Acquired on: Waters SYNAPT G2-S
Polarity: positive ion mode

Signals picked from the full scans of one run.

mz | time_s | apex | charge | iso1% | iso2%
181.104 | 166 | 1.6e2 | - | - | -
241.985 | 166 | 1.3e2 | - | - | -
122.057 | 167 | 1.6e2 | - | - | -
338.955 | 167 | 1.7e2 | - | - | -
403.527 | 167 | 1.2e2 | - | - | -
384.554 | 168 | 4.0e2 | - | - | -
150.109 | 168 | 2.8e2 | - | - | -
128.950 | 168 | 2.7e2 | - | - | -
240.978 | 168 | 2.5e2 | - | - | -
159.055 | 168 | 2.5e2 | - | - | -
125.021 | 168 | 2.3e2 | - | - | -
182.184 | 168 | 1.2e2 | - | - | -
142.030 | 169 | 1.8e2 | - | - | -
161.090 | 169 | 1.4e2 | - | - | -
198.968 | 169 | 1.1e2 | - | - | -
105.031 | 169 | 7.7e1 | - | - | -
130.932 | 169 | 1.1e2 | - | - | -
261.119 | 170 | 1.5e2 | - | - | -
172.938 | 171 | 2.8e2 | - | - | -
240.980 | 172 | 3.6e2 | - | - | -
128.950 | 172 | 1.5e2 | - | - | -
759.211 | 172 | 6.5e1 | - | - | -
171.144 | 172 | 3.6e2 | - | - | -
142.032 | 172 | 2.0e2 | - | - | -
132.100 | 172 | 1.2e2 | - | - | -
197.125 | 172 | 1.2e2 | - | - | -
112.918 | 172 | 1.1e2 | - | - | -
187.121 | 172 | 1.0e2 | - | - | -
441.571 | 173 | 2.4e2 | - | - | -
84.993 | 173 | 1.5e2 | - | - | -
450.005 | 173 | 1.2e2 | - | - | -
157.970 | 173 | 1.5e2 | - | - | -
143.015 | 173 | 1.4e2 | - | - | -
105.032 | 173 | 6.1e1 | - | - | -
149.020 | 173 | 4.0e2 | - | - | -
429.029 | 173 | 5.7e1 | - | - | -
507.989 | 174 | 1.5e2 | - | - | -
116.983 | 174 | 1.5e2 | - | - | -
281.092 | 174 | 7.7e1 | - | - | -
139.999 | 174 | 4.2e2 | - | - | -
170.125 | 174 | 2.0e2 | - | - | -
177.123 | 175 | 2.6e2 | - | - | -
338.958 | 175 | 2.0e2 | - | - | -
91.051 | 175 | 6.3e1 | - | - | -
183.108 | 176 | 3.1e2 | - | - | -
173.074 | 176 | 1.6e2 | - | - | -
768.099 | 178 | 3.4e2 | - | - | -
101.006 | 178 | 2.6e2 | - | - | -
126.019 | 178 | 1.8e2 | - | - | -
122.057 | 178 | 1.8e2 | - | - | -
104.990 | 178 | 1.7e2 | - | - | -
170.122 | 178 | 1.3e2 | - | - | -
102.966 | 179 | 2.0e2 | - | - | -
83.997 | 179 | 1.7e2 | - | - | -
170.094 | 179 | 2.2e2 | - | - | -
99.977 | 179 | 2.2e2 | - | - | -
384.557 | 179 | 2.0e2 | - | - | -
152.911 | 179 | 2.0e2 | - | - | -
240.983 | 180 | 2.6e2 | - | - | -
161.094 | 180 | 1.6e2 | - | - | -
130.930 | 180 | 8.0e1 | - | - | -
293.103 | 180 | 7.3e1 | - | - | -
219.051 | 181 | 1.4e2 | - | - | -
296.178 | 181 | 1.0e2 | - | - | -
403.525 | 182 | 2.3e2 | - | - | -
429.029 | 182 | 2.1e2 | - | - | -
225.003 | 182 | 5.6e1 | - | - | -
183.107 | 182 | 3.7e2 | - | - | -
385.054 | 182 | 2.1e2 | - | - | -
170.124 | 183 | 1.6e2 | - | - | -
198.969 | 183 | 1.3e2 | - | - | -
128.951 | 184 | 2.1e2 | - | - | -
171.148 | 184 | 1.6e2 | - | - | -
180.976 | 184 | 1.4e2 | - | - | -
125.023 | 185 | 2.1e2 | - | - | -
197.124 | 185 | 1.9e2 | - | - | -
158.009 | 185 | 1.7e2 | - | - | -
83.997 | 185 | 1.4e2 | - | - | -
507.987 | 186 | 1.8e2 | - | - | -
768.110 | 186 | 1.1e2 | - | - | -
281.095 | 186 | 1.2e2 | - | - | -
187.141 | 186 | 1.1e2 | - | - | -
130.931 | 186 | 9.5e1 | - | - | -
296.951 | 186 | 1.4e2 | - | - | -
157.039 | 187 | 2.7e2 | - | - | -
170.092 | 187 | 1.8e2 | - | - | -
236.931 | 187 | 1.1e2 | - | - | -
158.993 | 187 | 1.1e2 | - | - | -
199.175 | 188 | 1.3e2 | - | - | -
142.031 | 190 | 2.0e2 | - | - | -
384.552 | 190 | 1.8e2 | - | - | -
187.121 | 190 | 1.4e2 | - | - | -
198.971 | 191 | 8.2e1 | - | - | -
122.057 | 191 | 9.5e1 | - | - | -
88.074 | 191 | 8.6e1 | - | - | -
177.125 | 191 | 1.8e2 | - | - | -
202.176 | 191 | 6.1e1 | - | - | -
170.127 | 192 | 2.6e2 | - | - | -
172.940 | 192 | 2.4e2 | - | - | -
195.116 | 192 | 1.7e2 | - | - | -
